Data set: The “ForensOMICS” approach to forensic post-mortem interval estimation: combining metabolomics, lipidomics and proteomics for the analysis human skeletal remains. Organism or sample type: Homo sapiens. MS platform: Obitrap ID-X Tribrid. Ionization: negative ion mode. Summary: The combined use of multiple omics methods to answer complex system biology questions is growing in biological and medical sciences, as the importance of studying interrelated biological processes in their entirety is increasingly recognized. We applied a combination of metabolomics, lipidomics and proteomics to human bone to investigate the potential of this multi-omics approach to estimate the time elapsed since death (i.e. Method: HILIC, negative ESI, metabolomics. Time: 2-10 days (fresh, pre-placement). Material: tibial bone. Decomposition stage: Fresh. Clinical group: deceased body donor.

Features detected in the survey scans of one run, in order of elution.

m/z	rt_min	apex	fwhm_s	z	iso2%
883.598	9.57	2.8e4	8	-	-
576.861	9.58	1.2e5	32	-	-
746.590	9.58	1.0e5	5	1	26
708.612	9.58	9.8e4	5	-	-
759.522	9.58	9.4e4	62	-	-
627.558	9.58	8.7e4	5	1	41
847.686	9.58	8.4e4	5	1	-
793.582	9.58	6.3e4	3	-	-
792.577	9.58	5.9e4	4	-	-
781.568	9.58	5.6e4	12	-	-
646.853	9.58	4.6e4	16	-	-
869.631	9.58	4.4e4	16	1	-
698.584	9.58	4.3e4	5	-	-
568.835	9.58	3.0e4	27	-	-
916.674	9.58	3.0e4	5	-	-
1043.771	9.58	2.9e4	15	-	-
636.591	9.59	4.6e4	5	-	-
1004.779	9.59	3.5e4	30	-	-
500.850	9.59	3.0e4	18	-	-
946.695	9.60	7.3e4	8	-	-
953.697	9.60	7.0e4	9	1	-
708.824	9.60	4.5e4	29	-	-
919.667	9.60	4.1e4	4	-	-
395.264	9.60	3.4e4	34	-	-
498.846	9.60	3.2e4	28	-	-
462.878	9.60	2.9e4	28	-	-
498.914	9.60	2.9e4	23	-	-
945.691	9.61	7.2e4	6	-	-
672.571	9.61	6.3e4	5	1	-
694.588	9.61	4.1e4	11	-	-
704.617	9.62	1.1e5	13	1	17
995.772	9.62	6.2e4	12	-	-
869.669	9.62	4.6e4	6	1	-
767.572	9.62	4.3e4	8	-	-
720.572	9.63	9.7e4	5	1	-
1017.793	9.63	8.9e4	15	1	-
714.623	9.63	3.8e4	5	-	-
1080.638	9.64	2.9e4	6	1	-
953.761	9.65	3.7e4	8	1	-
943.650	9.66	4.2e4	6	-	-
1041.653	9.66	3.9e4	5	-	-
996.773	9.66	3.8e4	17	-	-
876.677	9.67	1.4e5	6	-	-
872.680	9.67	1.2e5	6	1	-
730.525	9.67	1.1e5	4	1	-
973.665	9.67	1.0e5	5	1	25
1053.621	9.67	9.1e4	6	1	44
911.654	9.67	8.0e4	5	1	-
1193.606	9.67	7.6e4	7	1	23
944.662	9.67	7.5e4	6	-	-
1132.639	9.67	7.5e4	7	1	-
1047.603	9.67	4.8e4	6	1	48
1007.619	9.67	4.3e4	6	1	49
1199.624	9.67	4.0e4	7	-	-
931.615	9.67	3.8e4	33	1	-
583.213	9.67	3.6e4	21	-	-
979.617	9.67	3.2e4	5	-	-
717.613	9.67	3.1e4	5	-	-
1011.634	9.67	3.1e4	4	-	-
687.429	9.67	2.9e4	7	-	-
715.413	9.67	2.8e4	13	-	-
1121.608	9.68	5.0e4	6	1	-
377.299	9.68	3.1e4	31	-	-
1012.649	9.69	5.0e4	6	1	-
536.197	9.69	4.0e4	17	-	-
1115.590	9.69	3.7e4	6	1	-
1042.657	9.69	2.7e4	5	-	-
945.651	9.69	2.7e4	4	-	-
1131.636	9.70	1.4e5	7	-	-
803.588	9.70	4.0e4	12	-	-
907.617	9.70	3.2e4	7	-	-
535.384	9.70	2.8e4	22	-	-
1183.577	9.70	2.7e4	7	-	-
729.544	9.71	4.4e4	5	1	-
674.607	9.72	8.5e4	5	1	-
1020.755	9.72	3.7e4	5	1	-
1006.797	9.72	2.8e4	17	-	-
1005.735	9.72	2.7e4	15	-	-
839.620	9.73	3.9e4	7	-	-
799.509	9.73	2.7e4	9	-	-
1018.753	9.74	2.7e4	8	-	-
648.591	9.75	1.1e5	4	1	-
728.639	9.75	8.8e4	5	1	-
929.698	9.76	1.4e5	10	1	-
657.521	9.76	3.8e4	5	1	-
718.610	9.76	3.6e4	8	1	-
377.243	9.76	3.3e4	27	-	-
883.598	9.76	3.0e4	14	-	-
799.592	9.76	3.0e4	22	-	-
439.282	9.77	6.8e4	8	-	-
962.770	9.77	4.7e4	9	-	-
711.557	9.77	4.3e4	5	-	-
411.268	9.77	3.4e4	9	-	-
936.754	9.78	3.1e4	16	-	-
909.679	9.79	3.6e4	9	-	-
752.410	9.79	2.7e4	8	-	-
744.625	9.80	5.1e4	5	1	44
683.504	9.80	3.7e4	21	-	-
754.654	9.81	1.2e5	5	1	-
945.691	9.81	6.7e4	8	-	-
1032.753	9.81	3.7e4	3	-	-
830.536	9.81	3.5e4	8	-	-
991.736	9.81	3.5e4	5	-	-
441.279	9.81	2.9e4	9	-	-
776.811	9.82	3.3e4	7	-	-
920.596	9.82	3.2e4	9	-	-
910.680	9.82	2.8e4	12	1	-
827.584	9.82	2.7e4	14	-	-
780.565	9.83	9.0e4	11	-	-
654.602	9.83	6.1e4	5	1	-
724.643	9.83	6.0e4	5	1	-
444.890	9.83	3.6e4	9	-	-
751.500	9.83	3.4e4	12	-	-
965.718	9.83	2.9e4	8	-	-
912.603	9.84	9.9e4	16	-	-
992.659	9.84	8.3e4	5	-	-
877.552	9.84	5.4e4	10	1	-
1005.793	9.84	5.1e4	18	-	-
941.691	9.84	4.6e4	5	1	-
1060.649	9.84	3.5e4	5	-	-
702.807	9.84	3.3e4	7	-	-
1060.826	9.84	3.2e4	6	-	-
707.595	9.84	3.0e4	8	-	-
534.282	9.84	2.8e4	8	-	-
530.865	9.84	2.8e4	8	-	-
690.602	9.85	8.6e4	5	1	-
972.659	9.85	6.1e4	18	-	-
790.599	9.85	5.7e4	5	-	-
624.592	9.85	4.1e4	4	-	-
848.810	9.85	3.3e4	8	-	-
498.914	9.85	3.3e4	42	-	-
737.648	9.85	3.0e4	5	-	-
758.594	9.86	1.4e5	5	1	-
930.613	9.86	5.6e4	21	-	-
692.406	9.86	4.6e4	3	1	-
957.645	9.86	3.0e4	28	-	-
1026.769	9.86	2.9e4	12	-	-
726.538	9.87	1.3e5	4	1	105
697.799	9.87	1.2e5	6	-	-
687.493	9.87	1.1e5	5	-	-
698.627	9.87	8.9e4	5	-	-
705.595	9.87	7.7e4	3	1	-
997.680	9.87	6.7e4	6	-	-
818.562	9.87	6.6e4	5	1	-
804.600	9.87	6.5e4	3	-	-
688.486	9.87	6.0e4	4	-	-
845.634	9.87	4.7e4	17	-	-
810.601	9.87	4.4e4	4	-	-
693.711	9.87	3.7e4	2	-	-
724.870	9.87	3.1e4	16	-	-
628.872	9.87	2.9e4	15	-	-
826.587	9.87	2.8e4	12	-	-
793.609	9.87	2.7e4	8	-	-
840.563	9.88	7.9e4	43	1	-
744.583	9.88	5.4e4	5	-	-
800.642	9.88	5.4e4	4	1	-
786.840	9.88	4.2e4	16	-	-
424.909	9.88	4.0e4	159	-	-
736.643	9.89	6.0e4	6	-	-
664.588	9.89	4.7e4	6	-	-
598.852	9.89	3.0e4	12	-	-
718.853	9.90	8.9e4	17	-	-
940.794	9.90	8.5e4	5	1	-
979.720	9.90	8.0e4	15	1	-
760.524	9.90	5.5e4	46	-	-
536.883	9.90	3.1e4	8	-	-
512.876	9.90	3.0e4	33	-	-
724.560	9.90	9.8e4	5	1	-
728.638	9.90	8.7e4	6	1	-
661.762	9.90	7.1e4	4	-	-
1011.788	9.90	5.6e4	20	1	-
714.415	9.90	5.0e4	58	-	-
702.638	9.90	4.8e4	5	-	-
452.311	9.90	3.4e4	49	-	-
802.579	9.92	1.4e5	5	1	-
620.595	9.92	1.3e5	5	1	-
732.579	9.92	1.1e5	5	-	-
796.558	9.92	8.8e4	5	-	-
708.605	9.92	6.8e4	6	-	-
718.566	9.92	4.3e4	5	-	-
792.546	9.92	3.9e4	5	-	-
406.305	9.92	2.7e4	13	-	-
1036.807	9.93	1.3e5	13	1	-
733.582	9.93	8.8e4	10	-	-
702.520	9.93	8.7e4	5	-	-
700.522	9.93	7.5e4	5	1	-
832.666	9.93	5.8e4	6	-	-
679.579	9.93	5.2e4	5	1	-
914.779	9.93	4.2e4	5	-	-
830.536	9.93	3.6e4	11	-	-
895.676	9.94	1.1e5	8	1	50
907.706	9.94	8.3e4	20	-	-
778.589	9.94	3.3e4	15	-	-
883.598	9.94	3.3e4	9	-	-
1009.785	9.95	1.3e5	19	1	-
941.692	9.95	6.2e4	5	-	-
699.630	9.95	4.7e4	5	-	-
583.883	9.95	2.8e4	5	-	-
693.538	9.97	7.2e4	26	1	-
719.566	9.97	6.1e4	63	-	-
919.597	9.97	4.9e4	12	-	-
1005.734	9.97	4.6e4	14	1	-
877.552	9.97	4.2e4	36	-	-
650.367	9.97	3.7e4	29	-	-
1045.699	9.98	4.1e4	17	-	-
848.810	9.98	3.4e4	7	-	-
1120.883	9.98	3.3e4	7	-	-
377.243	10.00	3.0e4	30	-	-
758.462	10.02	2.7e4	49	-	-
974.726	10.03	1.2e5	13	-	-
723.623	10.06	8.8e4	9	1	-
1008.754	10.06	6.8e4	10	-	-
950.718	10.07	1.0e5	14	-	-
1046.768	10.07	3.2e4	5	1	-
686.604	10.08	1.0e5	7	1	-
712.627	10.08	4.1e4	3	-	-
768.670	10.08	3.7e4	5	1	-
870.701	10.10	2.8e4	5	-	-
738.659	10.11	1.1e5	5	1	-
756.462	10.11	1.0e5	64	-	-
1007.750	10.11	9.1e4	12	-	-
728.631	10.11	3.3e4	7	-	-
599.327	10.11	3.2e4	14	-	-
775.486	10.11	3.1e4	21	-	-
673.392	10.11	3.0e4	30	-	-
736.605	10.12	4.7e4	3	1	-
690.638	10.13	7.8e4	5	1	-
729.632	10.13	5.5e4	6	1	-
936.756	10.13	4.8e4	7	-	-
555.476	10.13	4.5e4	5	1	-
531.371	10.14	2.7e4	30	-	-
702.614	10.15	1.0e5	5	1	44
915.726	10.15	5.9e4	9	1	-
908.701	10.15	3.3e4	12	-	-
941.741	10.16	8.9e4	10	1	-
500.849	10.16	3.4e4	22	-	-
700.599	10.18	1.4e5	4	1	27
654.594	10.18	6.8e4	5	1	37
727.618	10.18	4.0e4	4	-	-
714.538	10.19	5.0e4	6	1	106
742.654	10.19	4.6e4	5	1	-
778.614	10.19	3.7e4	4	1	-
728.619	10.19	3.2e4	4	-	-
956.722	10.20	1.3e5	23	-	-
719.628	10.20	8.4e4	5	1	-
738.576	10.20	5.3e4	4	1	-
634.610	10.20	5.3e4	5	-	-
816.592	10.20	4.6e4	5	1	-
810.575	10.20	3.6e4	5	1	-
945.736	10.21	8.5e4	9	-	-
746.595	10.21	5.3e4	4	1	-
630.808	10.21	3.4e4	18	-	-
937.705	10.21	3.0e4	13	-	-
774.623	10.22	5.0e4	8	1	-
702.807	10.23	3.4e4	33	-	-
762.455	10.23	3.0e4	26	-	-
635.613	10.23	2.9e4	5	-	-
946.740	10.24	5.0e4	9	-	-
895.653	10.25	2.9e4	20	-	-
754.632	10.25	4.3e4	4	-	-
770.794	10.25	2.8e4	13	-	-
971.706	10.26	4.9e4	7	1	-
1037.818	10.27	3.6e4	14	-	-
395.264	10.27	2.9e4	30	-	-
979.769	10.27	2.8e4	21	1	-
441.279	10.27	2.8e4	12	-	-
517.298	10.28	5.4e4	29	-	-
909.680	10.28	4.3e4	14	1	75
494.834	10.28	3.0e4	26	-	-
421.279	10.28	2.8e4	30	-	-
640.837	10.29	7.9e4	20	-	-
633.342	10.29	3.4e4	13	-	-
824.616	10.29	3.0e4	29	-	-
714.841	10.29	2.7e4	23	-	-
572.850	10.30	9.3e4	32	-	-
867.631	10.30	9.2e4	21	1	-
973.721	10.30	6.7e4	23	-	-
566.833	10.30	5.7e4	14	-	-
894.650	10.30	4.2e4	20	-	-
799.592	10.30	3.6e4	10	-	-
409.289	10.30	3.4e4	5	-	-
827.583	10.30	3.4e4	16	1	-
776.811	10.30	3.2e4	15	-	-
636.822	10.30	3.1e4	25	-	-
772.656	10.30	3.0e4	4	-	-
642.834	10.30	2.9e4	16	-	-
463.894	10.30	2.9e4	25	-	-
751.408	10.30	2.8e4	31	1	-
580.863	10.30	2.8e4	10	-	-
646.854	10.31	4.8e4	17	-	-
782.685	10.31	4.7e4	5	1	-
638.830	10.31	4.4e4	12	-	-
666.595	10.31	4.3e4	4	-	-
870.631	10.31	4.3e4	13	-	-
562.821	10.31	3.7e4	27	-	-
634.820	10.32	4.3e4	12	-	-
370.242	10.32	3.3e4	14	-	-
377.299	10.32	3.2e4	32	-	-
897.692	10.34	7.2e4	8	-	-
937.759	10.35	3.4e4	15	-	-
898.696	10.39	4.5e4	9	1	-
1047.710	10.39	3.0e4	10	-	-
704.654	10.40	1.0e5	5	1	17
672.604	10.40	3.9e4	5	1	40
644.379	10.40	3.1e4	11	-	-
757.461	10.41	5.3e4	48	-	-
737.639	10.41	5.0e4	4	1	-
799.504	10.41	3.5e4	4	-	-
908.640	10.41	2.9e4	12	-	-
965.741	10.41	6.3e4	7	1	-
1021.824	10.41	3.9e4	14	-	-
756.670	10.42	5.1e4	8	-	-
731.595	10.43	5.9e4	5	1	-
726.659	10.43	4.7e4	4	1	-
692.617	10.44	7.0e4	6	1	-
778.594	10.45	4.5e4	7	1	-
650.633	10.45	3.5e4	5	-	-
846.641	10.46	4.0e4	6	-	-
964.784	10.46	3.1e4	9	-	-
724.645	10.46	3.0e4	4	-	-
752.591	10.47	1.3e5	6	1	42
689.485	10.47	1.2e5	5	-	-
699.840	10.47	1.2e5	4	-	-
760.611	10.47	1.1e5	6	1	-
728.554	10.47	8.8e4	6	1	-
942.808	10.47	6.4e4	3	1	-
860.697	10.47	6.0e4	6	1	-
700.853	10.47	5.9e4	4	-	-
738.658	10.47	5.2e4	4	1	-
824.542	10.47	3.6e4	31	-	-
802.658	10.47	3.2e4	6	-	-
746.599	10.47	3.1e4	5	-	-
730.552	10.48	1.0e5	6	1	-
792.609	10.48	8.5e4	12	1	-
913.604	10.48	8.0e4	28	1	-
707.610	10.48	7.7e4	4	1	-
834.654	10.48	7.1e4	123	-	-
820.580	10.48	6.1e4	6	1	-
690.476	10.48	5.8e4	4	-	-
1044.700	10.48	5.8e4	8	-	-
867.591	10.48	5.4e4	4	1	-
812.616	10.48	5.4e4	2	-	-
671.611	10.48	3.8e4	5	-	-
1046.701	10.48	3.2e4	7	-	-
1191.922	10.48	2.7e4	13	1	-
895.580	10.49	4.8e4	9	1	-
939.724	10.49	2.7e4	28	-	-
1000.742	10.52	3.0e4	14	-	-
692.654	10.53	8.3e4	6	1	-
917.741	10.56	8.2e4	8	1	-
947.706	10.56	3.0e4	6	1	-
666.638	10.58	4.1e4	10	1	-
937.729	10.59	3.4e4	8	-	-
947.752	10.61	6.5e4	9	1	-
993.771	10.61	3.8e4	13	1	-
986.769	10.62	1.4e5	27	-	-
560.884	10.62	2.8e4	89	-	-
776.636	10.63	5.7e4	11	1	-
766.690	10.63	5.0e4	6	1	-
791.605	10.66	1.1e5	82	-	-
713.639	10.66	9.8e4	5	1	-
881.662	10.66	6.2e4	9	-	-
764.637	10.66	4.8e4	4	1	-
833.652	10.67	1.2e5	136	-	-
740.674	10.67	7.9e4	6	1	-
967.756	10.67	7.5e4	22	1	-
823.540	10.67	6.1e4	15	-	-
798.508	10.67	6.0e4	18	-	-
810.625	10.67	3.4e4	4	-	-
767.576	10.67	3.1e4	54	-	-
730.645	10.67	2.9e4	5	-	-
709.361	10.67	2.9e4	90	1	-
832.655	10.67	2.7e4	13	-	-
770.685	10.68	4.9e4	5	1	-
845.633	10.68	4.8e4	30	-	-
932.717	10.70	4.4e4	11	-	-
738.659	10.70	3.6e4	5	1	-
692.654	10.71	6.6e4	6	1	-
710.655	10.73	1.3e5	5	-	-
725.639	10.73	1.2e5	5	1	-
927.724	10.73	3.7e4	13	-	-
936.753	10.78	1.2e5	15	-	-
782.569	10.78	3.0e4	41	-	-
926.727	10.80	5.2e4	12	-	-
1011.782	10.81	1.2e5	17	1	37
1001.752	10.81	3.9e4	18	1	72
717.566	10.81	3.2e4	26	1	-
974.727	10.82	2.9e4	3	-	-
473.253	10.82	2.8e4	19	-	-
978.758	10.83	1.2e5	14	-	-
980.762	10.83	4.4e4	14	-	-
953.740	10.86	1.2e5	12	1	23
979.758	10.86	7.5e4	19	-	-
649.371	10.86	3.2e4	17	-	-
818.721	10.87	6.2e4	5	1	26
919.597	10.87	4.5e4	33	-	-
877.553	10.87	4.4e4	24	-	-
469.911	10.87	2.8e4	72	-	-
710.664	10.90	5.0e4	5	1	-
712.836	10.91	7.7e4	82	-	-
